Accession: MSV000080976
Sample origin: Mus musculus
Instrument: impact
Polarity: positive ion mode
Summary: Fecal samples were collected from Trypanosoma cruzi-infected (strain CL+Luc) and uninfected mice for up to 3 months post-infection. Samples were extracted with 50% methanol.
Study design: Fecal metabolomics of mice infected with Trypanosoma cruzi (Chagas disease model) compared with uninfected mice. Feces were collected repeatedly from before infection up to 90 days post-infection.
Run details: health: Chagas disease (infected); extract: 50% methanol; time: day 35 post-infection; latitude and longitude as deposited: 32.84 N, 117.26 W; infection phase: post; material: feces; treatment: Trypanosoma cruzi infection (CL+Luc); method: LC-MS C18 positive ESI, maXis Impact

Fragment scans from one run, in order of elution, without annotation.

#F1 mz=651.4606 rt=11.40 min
117.0948 / 717
175.1354 / 682
349.1791 / 483
388.2409 / 611
389.2475 / 578
409.2634 / 505
417.2628 / 573
438.2875 / 842
447.2943 / 576
460.3067 / 587
467.8099 / 510
468.2962 / 502
475.3076 / 662
490.3094 / 497
496.3237 / 652
505.3248 / 633
518.3444 / 624
533.3595 / 570
547.3616 / 535
554.3664 / 755
576.3849 / 589
648.4384 / 999

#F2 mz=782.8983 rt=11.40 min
99.0846 / 823
117.0948 / 855
157.1253 / 525
175.1350 / 999
233.1782 / 500
381.2365 / 542
391.2284 / 493
438.2832 / 608
447.2881 / 466
467.3064 / 529
468.2999 / 740
496.3254 / 452
497.3214 / 643
505.3351 / 442
526.3409 / 677
555.3600 / 563
563.3734 / 515
584.3775 / 575
621.4160 / 617
679.4544 / 590
737.4963 / 692
779.5279 / 535

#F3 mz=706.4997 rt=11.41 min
117.0950 / 475
175.1361 / 358
186.1273 / 368
380.2470 / 562
389.2513 / 632
409.2673 / 815
409.7693 / 394
438.2884 / 999
438.7905 / 464
447.2924 / 824
467.3091 / 834
467.8099 / 424
496.3292 / 728
496.8319 / 404
505.3338 / 661
525.3506 / 565
525.8534 / 301
554.3719 / 392
563.3745 / 631
621.4158 / 711
679.4593 / 811
680.4611 / 344

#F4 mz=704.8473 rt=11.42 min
117.0945 / 545
175.1351 / 519
233.1767 / 316
380.2469 / 534
389.2503 / 723
409.2675 / 747
409.7684 / 344
438.2885 / 966
438.7890 / 346
447.2932 / 999
467.3088 / 746
467.8098 / 400
496.3299 / 758
496.8314 / 379
505.3341 / 838
525.3513 / 545
525.8509 / 311
554.3705 / 352
563.3745 / 801
621.4166 / 736
679.4573 / 900
680.4613 / 342

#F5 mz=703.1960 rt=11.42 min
117.0946 / 605
175.1357 / 494
186.1262 / 313
380.2464 / 622
389.2505 / 700
409.2675 / 772
409.7705 / 322
438.2881 / 999
438.7907 / 417
447.2927 / 901
467.3092 / 827
467.8105 / 374
496.3300 / 752
496.8319 / 334
505.3344 / 760
525.3519 / 556
525.8516 / 318
554.3704 / 390
563.3751 / 658
621.4165 / 673
679.4583 / 873
700.2156 / 366

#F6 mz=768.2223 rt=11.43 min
117.0946 / 966
157.1257 / 707
175.1357 / 949
233.1777 / 649
388.2429 / 572
389.2516 / 588
405.2458 / 727
409.2677 / 670
438.2846 / 681
446.2879 / 556
447.2928 / 999
467.3090 / 613
496.3292 / 572
504.3269 / 782
505.3303 / 904
533.3507 / 685
563.3735 / 844
621.4142 / 674
679.4556 / 551
721.1545 / 830
737.4999 / 851
753.4950 / 712

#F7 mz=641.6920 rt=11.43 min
117.0949 / 679
381.2394 / 416
395.2467 / 530
439.2814 / 424
446.2838 / 569
446.7864 / 400
447.2878 / 383
453.2938 / 530
460.3009 / 457
468.2929 / 530
475.3040 / 583
482.3171 / 542
483.3115 / 397
489.3164 / 455
490.3176 / 391
504.3284 / 432
511.3356 / 999
533.3456 / 526
547.3611 / 510
569.3774 / 394
570.3649 / 436
577.3719 / 512

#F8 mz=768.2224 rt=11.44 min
99.0851 / 516
117.0951 / 999
157.1260 / 743
175.1361 / 911
389.2527 / 483
405.2478 / 631
417.2672 / 493
438.2897 / 638
446.2891 / 700
447.2921 / 907
467.3113 / 474
475.3086 / 702
504.3282 / 585
505.3341 / 681
533.3502 / 614
563.3782 / 690
591.3953 / 475
621.4189 / 658
679.4589 / 699
695.4541 / 510
737.5017 / 588
753.5006 / 517

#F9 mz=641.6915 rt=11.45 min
81.0374 / 514
87.0491 / 550
117.0957 / 500
157.1251 / 668
175.1370 / 497
389.2499 / 490
409.2700 / 504
417.2657 / 537
419.2680 / 497
431.2828 / 602
432.2682 / 477
438.7906 / 504
446.2903 / 585
460.3026 / 999
461.2936 / 567
467.3076 / 904
483.3160 / 462
489.3287 / 464
525.3496 / 482
540.3547 / 472
547.3673 / 635
639.3954 / 580

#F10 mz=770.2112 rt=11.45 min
99.0843 / 690
117.0955 / 813
175.1369 / 795
389.2537 / 795
409.2704 / 918
417.2644 / 759
438.2897 / 914
446.2867 / 997
447.2926 / 922
453.2949 / 652
467.3106 / 999
475.3096 / 761
496.3315 / 838
504.3287 / 739
505.3333 / 786
533.3507 / 950
563.3774 / 707
621.4227 / 703
679.4631 / 676
721.1628 / 690
737.5026 / 679
753.5000 / 707

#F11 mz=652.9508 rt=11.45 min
117.0948 / 415
175.1376 / 447
380.2465 / 391
389.2513 / 452
409.2728 / 400
409.7733 / 426
431.2830 / 595
438.2935 / 541
438.7952 / 486
447.2906 / 484
467.3080 / 751
489.3229 / 537
496.3307 / 476
504.3217 / 372
505.3239 / 369
518.3430 / 502
518.8445 / 426
554.3746 / 380
621.4153 / 508
625.3752 / 428
641.4267 / 452
651.4470 / 999

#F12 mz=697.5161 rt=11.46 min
117.0952 / 999
175.1360 / 851
186.1279 / 443
233.1777 / 519
371.2431 / 403
380.2489 / 545
389.2529 / 798
409.2679 / 870
409.7728 / 466
438.2894 / 751
438.7918 / 383
447.2923 / 964
467.3114 / 864
496.3306 / 791
505.3365 / 823
525.3520 / 614
525.8554 / 377
554.3738 / 364
563.3763 / 608
621.4188 / 565
679.4565 / 574
695.2313 / 421

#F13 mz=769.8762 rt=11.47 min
99.0845 / 599
117.0945 / 999
175.1354 / 819
389.2509 / 776
405.2448 / 582
409.2676 / 699
417.2638 / 900
438.2871 / 786
446.2827 / 909
447.2930 / 828
467.3100 / 735
475.3077 / 869
496.3305 / 714
504.3247 / 906
505.3318 / 738
533.3487 / 845
562.3668 / 812
563.3719 / 627
621.4163 / 845
679.4570 / 645
737.5012 / 694
753.4935 / 720

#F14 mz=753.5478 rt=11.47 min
117.0946 / 607
157.1250 / 319
175.1355 / 531
395.2518 / 297
409.2678 / 381
419.2617 / 296
424.2705 / 395
438.2876 / 417
447.2895 / 377
453.2938 / 503
467.3118 / 400
496.3305 / 340
505.3312 / 314
621.4164 / 299
679.4600 / 350
706.1482 / 720
706.4841 / 999
706.8168 / 492
709.4659 / 444
737.5028 / 374
750.1727 / 320
750.5046 / 391

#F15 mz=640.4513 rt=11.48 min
117.0953 / 725
133.0888 / 539
380.2436 / 581
403.2509 / 587
424.2717 / 584
425.2625 / 524
431.2830 / 653
438.2902 / 999
447.2902 / 650
460.3048 / 548
482.3167 / 644
496.3305 / 767
505.3279 / 698
518.3422 / 500
519.3241 / 524
525.3446 / 490
525.8503 / 756
540.3591 / 665
541.8480 / 533
554.3682 / 725
607.4013 / 476
621.4072 / 500

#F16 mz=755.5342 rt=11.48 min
117.0951 / 572
175.1357 / 524
389.2517 / 401
409.2678 / 433
424.2714 / 556
438.2882 / 520
438.7890 / 423
447.2908 / 565
453.2953 / 804
467.3062 / 584
477.3025 / 409
482.3125 / 591
496.3301 / 489
505.3306 / 454
511.3349 / 633
525.3505 / 471
554.3737 / 465
706.1517 / 506
706.4860 / 999
706.8193 / 566
709.4662 / 438
737.4985 / 438

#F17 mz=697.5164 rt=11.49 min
99.0846 / 322
117.0948 / 935
175.1354 / 769
186.1260 / 443
233.1767 / 421
371.2387 / 317
380.2477 / 542
389.2495 / 563
409.2666 / 581
438.2873 / 999
447.2925 / 803
467.3091 / 703
496.3284 / 633
505.3303 / 763
525.3506 / 519
554.3710 / 361
563.3737 / 716
583.3937 / 300
621.4137 / 505
679.4587 / 506
695.2244 / 433
695.4785 / 304

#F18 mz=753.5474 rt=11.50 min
117.0943 / 912
157.1245 / 596
175.1352 / 590
409.2666 / 645
424.2706 / 738
438.2891 / 581
447.2929 / 695
453.2944 / 859
467.3088 / 526
477.3050 / 545
482.3128 / 652
482.8148 / 527
496.3296 / 697
505.3331 / 555
511.3356 / 582
563.3753 / 659
621.4156 / 541
679.4573 / 614
706.1484 / 779
706.4808 / 999
706.8182 / 570
737.5024 / 645

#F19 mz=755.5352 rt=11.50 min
99.0844 / 594
117.0946 / 732
175.1357 / 529
380.2462 / 558
395.2545 / 735
409.2683 / 870
419.2621 / 524
424.2715 / 817
438.2868 / 999
447.2901 / 688
453.2918 / 839
467.3090 / 675
482.3148 / 829
496.3318 / 556
505.3344 / 634
511.3343 / 831
540.3553 / 624
679.4573 / 612
706.1506 / 690
706.4824 / 929
706.8190 / 600
709.4741 / 549

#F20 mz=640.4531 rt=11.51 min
117.0957 / 505
157.1277 / 481
380.2486 / 475
389.2361 / 551
409.2679 / 505
431.2796 / 494
438.2908 / 999
438.7932 / 445
460.2944 / 621
467.3050 / 533
467.8100 / 872
475.3042 / 530
476.2982 / 648
489.3152 / 460
496.3305 / 675
496.8299 / 439
505.3328 / 621
510.3207 / 448
525.3495 / 996
576.8796 / 442
583.3918 / 642
621.4131 / 769

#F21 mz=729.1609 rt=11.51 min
706.1500 / 886
706.4823 / 999
706.8176 / 629
707.1514 / 302
707.4843 / 114
707.8212 / 47
711.2183 / 25
711.4701 / 38
725.4949 / 145
725.8313 / 191
726.1619 / 135
726.4944 / 75
726.8333 / 27
727.4770 / 37

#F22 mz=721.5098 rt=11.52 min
117.0950 / 969
175.1368 / 738
389.2528 / 669
402.2623 / 772
409.2680 / 758
409.7690 / 515
431.2817 / 827
438.2912 / 999
447.2946 / 952
460.3047 / 692
467.3138 / 909
489.3230 / 534
496.3309 / 693
505.3373 / 773
518.3417 / 588
525.3483 / 567
549.3602 / 598
554.3746 / 755
563.3757 / 695
621.4189 / 737
665.4449 / 512
679.4610 / 901

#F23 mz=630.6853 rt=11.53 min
133.0887 / 579
158.9668 / 604
175.1374 / 544
226.9558 / 611
402.2580 / 924
402.7623 / 700
417.2726 / 555
431.7807 / 579
438.2892 / 952
454.2878 / 537
461.2983 / 661
489.3295 / 611
496.3320 / 750
497.3289 / 562
505.3305 / 547
518.3395 / 544
519.3356 / 757
525.3435 / 999
540.8607 / 569
547.3699 / 750
554.3691 / 657
621.4157 / 547

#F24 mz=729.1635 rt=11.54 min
115.0805 / 20
117.0954 / 32
175.1336 / 20
706.1528 / 999
706.4871 / 980
706.8206 / 672
707.1561 / 350
707.4901 / 136
707.8273 / 50
710.9736 / 28
711.2230 / 35
725.1552 / 24
725.4993 / 312
725.8314 / 373
726.1660 / 310
726.5019 / 140
726.8359 / 63
727.1703 / 21
727.4744 / 56

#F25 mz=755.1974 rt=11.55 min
99.0843 / 632
117.0952 / 839
380.2498 / 650
389.2545 / 629
395.2527 / 628
409.2700 / 814
419.2646 / 586
424.2743 / 942
438.2892 / 950
447.2968 / 662
453.2948 / 957
467.3131 / 662
482.3178 / 999
511.3367 / 850
540.3553 / 593
569.3789 / 580
621.4191 / 614
679.4610 / 623
706.1507 / 634
706.4891 / 704
709.4700 / 602
737.5063 / 773

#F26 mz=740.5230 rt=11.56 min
117.0945 / 728
380.2493 / 772
389.2532 / 751
402.2632 / 860
409.2695 / 956
431.2821 / 755
433.2806 / 880
438.2908 / 854
447.2936 / 837
460.3032 / 999
467.3101 / 765
489.3259 / 911
496.3313 / 628
505.3348 / 630
518.3444 / 667
547.3640 / 682
621.4189 / 650
679.4575 / 670
720.8273 / 692
721.1638 / 998
721.4964 / 773
737.5006 / 942

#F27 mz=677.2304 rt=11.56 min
99.0852 / 666
115.0804 / 605
117.0960 / 709
175.1344 / 898
351.2260 / 614
374.2268 / 668
381.2392 / 724
438.2837 / 590
446.2856 / 630
447.2883 / 592
467.3095 / 635
468.3013 / 610
475.3092 / 616
496.3280 / 671
497.3203 / 749
504.3302 / 679
548.3568 / 594
584.3862 / 884
674.4453 / 808
674.6987 / 749
674.9519 / 999
675.2029 / 626

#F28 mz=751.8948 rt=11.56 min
117.0948 / 724
380.2502 / 540
389.2515 / 464
395.2533 / 490
409.2711 / 687
419.2641 / 476
424.2756 / 722
438.2913 / 699
447.2924 / 560
453.2961 / 999
467.3106 / 652
482.3142 / 857
496.3321 / 571
505.3349 / 503
511.3365 / 736
525.3518 / 482
540.3603 / 457
563.3784 / 481
679.4619 / 532
706.1521 / 461
709.4725 / 476
737.4998 / 664

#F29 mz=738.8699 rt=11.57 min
117.0947 / 943
175.1359 / 654
375.2376 / 534
380.2471 / 585
389.2532 / 577
409.2660 / 641
431.2827 / 665
433.2786 / 616
438.2906 / 725
447.2949 / 631
460.3015 / 589
467.3127 / 799
489.3257 / 890
491.3213 / 568
496.3311 / 535
563.3821 / 533
607.4014 / 600
679.4634 / 597
723.4875 / 722
735.4981 / 577
735.8406 / 999
736.4929 / 673

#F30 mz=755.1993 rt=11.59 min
117.0956 / 44
175.1376 / 36
361.2231 / 29
395.2564 / 33
409.2696 / 35
419.2674 / 33
424.2770 / 35
438.2927 / 44
447.2968 / 30
453.2990 / 39
467.3127 / 35
477.3070 / 28
482.3195 / 43
496.3346 / 40
505.3389 / 30
511.3403 / 36
540.3607 / 32
679.4650 / 31
706.4899 / 30
709.4745 / 31
737.5072 / 34
755.1891 / 999

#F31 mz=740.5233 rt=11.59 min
117.0955 / 55
186.1286 / 36
233.1796 / 34
375.2398 / 39
402.2632 / 40
409.2727 / 48
431.2836 / 67
433.2809 / 34
438.2916 / 41
447.2974 / 48
460.3054 / 54
467.3122 / 52
489.3250 / 50
496.3328 / 45
505.3393 / 42
518.3478 / 39
525.3533 / 42
563.3771 / 37
679.4631 / 43
723.4920 / 44
737.5039 / 58
740.5128 / 999

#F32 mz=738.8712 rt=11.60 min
117.0954 / 999
175.1365 / 618
233.1790 / 589
389.2557 / 603
402.2628 / 544
409.2735 / 582
431.2846 / 908
433.2809 / 586
438.2941 / 573
460.3056 / 745
467.3120 / 726
489.3232 / 733
505.3368 / 639
525.3536 / 666
563.3834 / 629
621.4226 / 594
665.4495 / 582
679.4659 / 659
723.4941 / 701
736.4949 / 573
736.7499 / 646
736.9963 / 612

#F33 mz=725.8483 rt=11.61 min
117.0956 / 249
186.1289 / 230
380.2487 / 315
389.2533 / 298
409.2708 / 396
409.7731 / 192
438.2932 / 422
438.7907 / 224
447.2967 / 385
467.3123 / 511
496.3351 / 460
496.8360 / 209
505.3384 / 357
525.3577 / 298
554.3760 / 232
563.3806 / 317
621.4237 / 312
679.4630 / 304
706.1545 / 961
706.4902 / 999
706.8231 / 449
707.1589 / 199

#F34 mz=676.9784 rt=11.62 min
117.0943 / 856
166.0941 / 670
175.1380 / 932
381.2441 / 999
410.2666 / 815
431.2775 / 681
439.2837 / 686
447.2919 / 751
467.3090 / 946
468.3158 / 720
496.3318 / 770
497.3279 / 943
525.3533 / 993
525.8586 / 856
526.3529 / 686
555.8725 / 745
563.3698 / 748
583.3894 / 977
606.4067 / 684
612.4181 / 692
674.9485 / 703
675.4559 / 907

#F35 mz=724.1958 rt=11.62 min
87.0487 / 240
117.0957 / 410
175.1366 / 366
380.2498 / 272
389.2539 / 400
409.2715 / 457
438.2910 / 399
447.2953 / 511
467.3150 / 449
496.3351 / 364
505.3377 / 366
525.3524 / 286
554.3769 / 299
563.3807 / 345
621.4250 / 421
679.4633 / 413
706.1556 / 728
706.4911 / 718
720.8300 / 772
721.1653 / 999
721.4940 / 722
721.8326 / 460

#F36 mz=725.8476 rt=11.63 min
117.0948 / 545
175.1366 / 385
380.2477 / 495
389.2523 / 583
409.2688 / 788
409.7705 / 341
438.2895 / 649
438.7910 / 553
447.2945 / 746
467.3114 / 999
467.8117 / 373
496.3322 / 754
496.8321 / 414
505.3361 / 655
525.3527 / 643
554.3748 / 465
563.3757 / 711
621.4185 / 574
679.4609 / 715
706.1502 / 841
706.4849 / 906
706.8226 / 510

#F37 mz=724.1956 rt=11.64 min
117.0945 / 524
175.1362 / 458
380.2481 / 446
389.2532 / 461
409.2699 / 561
438.2880 / 757
447.2948 / 668
467.3119 / 645
467.8123 / 340
496.3322 / 740
505.3362 / 619
525.3533 / 511
554.3733 / 364
563.3780 / 530
621.4182 / 545
679.4625 / 514
706.1521 / 643
706.4812 / 498
720.8275 / 492
721.1600 / 999
721.4957 / 514
721.8313 / 423

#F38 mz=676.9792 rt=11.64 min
117.0957 / 966
157.1251 / 522
175.1360 / 597
233.1785 / 569
371.2433 / 480
409.2668 / 698
410.2646 / 686
447.2878 / 825
454.2943 / 559
461.2949 / 508
467.3071 / 999
467.8154 / 494
489.3245 / 515
504.3316 / 632
518.3488 / 656
525.3547 / 614
563.3662 / 487
584.3818 / 555
592.3898 / 480
613.4115 / 621
621.4178 / 531
674.4465 / 703

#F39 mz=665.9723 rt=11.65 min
117.0953 / 987
175.1380 / 648
226.9550 / 964
417.2660 / 889
424.2755 / 622
446.2946 / 677
447.2928 / 810
461.2909 / 628
482.3210 / 638
496.3321 / 718
497.3215 / 790
504.3233 / 705
505.3282 / 712
511.3340 / 620
519.3384 / 842
525.3522 / 635
555.3645 / 633
563.3699 / 650
583.3959 / 673
591.3929 / 999
663.4474 / 827
663.6931 / 810

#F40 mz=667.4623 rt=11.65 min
389.2514 / 395
405.2450 / 467
410.2618 / 380
417.2657 / 450
431.2809 / 374
432.2727 / 411
446.2889 / 369
467.3075 / 494
468.3013 / 408
475.3074 / 377
490.3156 / 449
496.3339 / 600
504.3286 / 537
504.8292 / 374
511.3349 / 668
512.3281 / 386
525.3473 / 374
533.3541 / 414
533.8533 / 358
576.3850 / 364
591.3875 / 351
665.9559 / 999

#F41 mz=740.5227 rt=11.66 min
117.0954 / 583
175.1365 / 555
380.2463 / 607
389.2518 / 574
402.2601 / 800
409.2681 / 772
431.2819 / 999
438.2901 / 952
447.2944 / 697
460.3016 / 794
467.3122 / 808
489.3241 / 851
491.3198 / 624
496.3312 / 667
505.3352 / 584
518.3443 / 762
525.3510 / 561
547.3634 / 547
621.4177 / 551
679.4604 / 557
723.4862 / 597
737.5001 / 853

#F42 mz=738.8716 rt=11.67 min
117.0951 / 930
175.1358 / 726
402.2607 / 871
409.2694 / 729
431.2808 / 760
433.2787 / 765
438.2909 / 830
447.2940 / 693
460.3029 / 964
467.3132 / 999
489.3230 / 811
491.3204 / 809
496.3308 / 704
505.3378 / 873
518.3448 / 934
607.4029 / 606
621.4173 / 736
679.4600 / 646
723.4885 / 801
736.4914 / 632
736.7418 / 781
736.9917 / 693

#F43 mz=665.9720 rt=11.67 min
117.0952 / 565
175.1351 / 616
177.1150 / 545
226.9544 / 646
380.2493 / 642
409.2659 / 861
424.2715 / 632
438.2896 / 540
446.2806 / 504
447.2884 / 522
467.3086 / 587
475.3040 / 510
496.3298 / 732
504.3309 / 563
505.3322 / 565
512.3365 / 494
525.3469 / 640
526.3439 / 636
533.3455 / 822
540.3575 / 591
663.4349 / 999
663.6890 / 510

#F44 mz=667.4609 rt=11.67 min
175.1340 / 310
226.9545 / 417
409.2662 / 312
417.2697 / 352
424.2715 / 318
438.2899 / 373
468.2997 / 289
475.3048 / 343
482.3148 / 310
482.8154 / 298
496.3331 / 395
505.3330 / 375
519.3354 / 294
525.8568 / 277
526.3475 / 322
533.3428 / 362
541.3511 / 282
547.3658 / 421
555.3630 / 279
562.3702 / 279
583.8970 / 314
665.9572 / 999

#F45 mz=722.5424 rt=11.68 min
117.0950 / 553
175.1372 / 395
186.1284 / 422
380.2478 / 593
389.2517 / 566
409.2683 / 714
409.7705 / 301
438.2890 / 723
438.7930 / 433
447.2947 / 748
467.3103 / 999
467.8121 / 449
496.3331 / 779
496.8319 / 398
505.3333 / 579
525.3531 / 608
554.3734 / 375
554.8781 / 282
563.3751 / 560
583.3946 / 316
621.4211 / 539
679.4593 / 678

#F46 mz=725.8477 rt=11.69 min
117.0949 / 509
175.1357 / 444
186.1276 / 346
351.2275 / 308
380.2468 / 680
389.2517 / 685
409.2684 / 893
409.7703 / 414
438.2896 / 995
438.7892 / 457
447.2932 / 788
467.3095 / 999
467.8118 / 459
496.3317 / 848
496.8339 / 490
505.3365 / 754
525.3517 / 581
525.8527 / 393
554.3727 / 555
563.3769 / 514
621.4203 / 577
679.4606 / 771

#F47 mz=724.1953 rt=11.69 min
117.0947 / 583
175.1365 / 519
186.1267 / 363
233.1775 / 322
371.2422 / 321
380.2490 / 619
389.2534 / 657
409.2692 / 615
409.7702 / 354
438.2889 / 999
438.7916 / 369
447.2934 / 889
467.3090 / 786
467.8113 / 425
496.3304 / 622
505.3350 / 699
525.3549 / 614
525.8517 / 373
554.3741 / 404
563.3764 / 635
621.4193 / 684
679.4597 / 710

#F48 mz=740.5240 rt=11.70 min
117.0954 / 913
175.1366 / 617
373.2406 / 682
389.2507 / 677
402.2608 / 765
409.2700 / 828
431.2817 / 942
433.2791 / 652
438.2891 / 999
447.2943 / 679
460.3032 / 941
467.3085 / 861
489.3233 / 989
491.3219 / 634
496.3323 / 865
505.3337 / 781
518.3442 / 681
547.3647 / 641
621.4185 / 609
679.4608 / 632
723.4868 / 685
737.4988 / 888

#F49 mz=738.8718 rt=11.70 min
117.0947 / 816
175.1361 / 690
389.2508 / 600
402.2593 / 746
409.2695 / 940
431.2816 / 672
433.2789 / 680
438.2901 / 854
447.2939 / 720
460.3022 / 999
467.3105 / 863
489.3228 / 701
491.3175 / 576
496.3323 / 753
505.3348 / 742
518.3435 / 686
621.4153 / 612
679.4581 / 618
723.4809 / 635
736.4875 / 608
736.7409 / 575
736.9904 / 591

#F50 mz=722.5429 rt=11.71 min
117.0951 / 408
175.1359 / 391
186.1273 / 282
380.2489 / 544
389.2523 / 523
409.2682 / 727
409.7692 / 273
438.2892 / 999
438.7927 / 372
447.2933 / 711
467.3111 / 838
467.8124 / 364
496.3310 / 768
496.8329 / 336
505.3341 / 621
525.3516 / 548
525.8538 / 288
554.3732 / 396
563.3762 / 576
583.3947 / 333
621.4175 / 590
679.4618 / 630

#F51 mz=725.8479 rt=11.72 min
117.0948 / 478
175.1363 / 424
186.1275 / 341
380.2469 / 563
389.2512 / 603
409.2674 / 818
409.7703 / 368
438.2885 / 999
438.7913 / 408
447.2934 / 714
467.3106 / 909
467.8128 / 464
496.3305 / 865
496.8329 / 423
505.3336 / 675
525.3525 / 750
525.8542 / 305
554.3731 / 505
563.3755 / 590
583.3956 / 350
621.4182 / 683
679.4589 / 721

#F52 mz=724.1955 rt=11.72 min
117.0949 / 604
175.1363 / 545
186.1272 / 383
380.2467 / 670
389.2520 / 735
409.2677 / 999
438.2895 / 937
438.7913 / 397
447.2929 / 953
467.3105 / 943
467.8118 / 465
496.3315 / 869
496.8322 / 394
505.3344 / 828
525.3503 / 794
554.3732 / 562
554.8732 / 313
563.3748 / 731
583.3935 / 353
621.4186 / 785
679.4585 / 844
680.4596 / 363

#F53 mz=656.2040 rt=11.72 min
87.0488 / 604
115.0801 / 640
133.0887 / 609
157.1260 / 653
175.1364 / 770
377.2158 / 628
396.2436 / 620
403.2495 / 670
410.2645 / 642
424.2709 / 999
453.2929 / 717
467.3065 / 717
511.3278 / 850
519.3322 / 725
519.8360 / 614
526.3452 / 612
540.3572 / 747
562.3672 / 631
577.3764 / 808
583.3880 / 617
613.4092 / 628
627.4180 / 656

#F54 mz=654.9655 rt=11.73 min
117.0948 / 999
175.1350 / 500
197.1171 / 486
226.9520 / 505
373.2370 / 584
409.2700 / 579
417.2682 / 508
424.2708 / 579
432.2707 / 576
438.2872 / 565
439.2791 / 519
447.2953 / 619
467.3033 / 726
475.3112 / 559
482.3160 / 639
504.3283 / 603
525.3517 / 718
547.3575 / 494
563.3636 / 590
651.4387 / 622
652.4325 / 732
652.6871 / 840

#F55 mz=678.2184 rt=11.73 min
117.0947 / 518
313.2025 / 390
380.2501 / 508
409.2663 / 751
433.2635 / 449
438.2866 / 654
447.2900 / 413
460.2997 / 424
467.3094 / 668
467.8119 / 514
496.3313 / 672
496.8319 / 433
525.3511 / 841
526.3441 / 402
547.3666 / 447
549.3452 / 399
554.3760 / 999
578.3656 / 427
583.3976 / 607
621.4151 / 438
669.4048 / 503
675.4492 / 536

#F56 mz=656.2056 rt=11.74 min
133.0915 / 573
175.1376 / 740
177.1152 / 608
388.2440 / 670
402.2679 / 600
409.2650 / 797
446.2841 / 616
453.2901 / 580
467.3092 / 608
475.3047 / 575
496.3293 / 600
518.3449 / 605
525.3560 / 825
525.8530 / 561
526.3421 / 610
540.3557 / 999
554.3806 / 663
562.3674 / 720
569.3801 / 765
583.3921 / 707
598.4009 / 633
651.4271 / 590

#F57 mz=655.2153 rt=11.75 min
117.0955 / 915
133.0888 / 744
177.1166 / 554
226.9521 / 775
366.2306 / 560
395.2508 / 681
431.2856 / 585
439.2806 / 563
446.2865 / 622
453.2930 / 999
467.3090 / 812
489.3210 / 794
496.3351 / 604
497.3239 / 595
504.3274 / 756
512.3345 / 650
540.3603 / 980
555.3593 / 582
598.3937 / 585
651.4288 / 625
652.4326 / 828
652.6880 / 570

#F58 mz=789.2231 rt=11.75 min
117.0941 / 654
175.1371 / 506
388.2462 / 553
409.2687 / 620
417.2657 / 756
438.2864 / 745
446.2876 / 912
447.2888 / 663
467.3094 / 610
475.3092 / 836
496.3306 / 616
504.3268 / 980
505.3287 / 612
533.3510 / 627
562.3735 / 576
563.3758 / 728
725.4987 / 529
725.8315 / 694
737.5034 / 506
740.1685 / 999
740.5099 / 866
740.8414 / 504

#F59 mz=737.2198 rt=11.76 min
117.0945 / 747
175.1359 / 470
375.2372 / 517
389.2517 / 559
402.2589 / 625
409.2689 / 619
431.2826 / 725
433.2792 / 716
438.2887 / 823
447.2939 / 845
460.3034 / 771
467.3086 / 999
489.3259 / 865
491.3198 / 517
496.3302 / 941
505.3357 / 542
518.3444 / 694
525.3517 / 688
547.3599 / 669
549.3605 / 503
679.4630 / 572
723.4861 / 608

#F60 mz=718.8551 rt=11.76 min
117.0948 / 835
157.1251 / 350
175.1360 / 656
186.1277 / 447
233.1769 / 367
313.2008 / 355
380.2476 / 633
389.2523 / 732
409.2696 / 797
438.2899 / 991
438.7915 / 387
447.2926 / 999
467.3107 / 920
496.3324 / 716
496.8325 / 319
505.3349 / 851
525.3541 / 574
554.3738 / 453
563.3776 / 660
583.3935 / 327
621.4177 / 670
679.4612 / 834
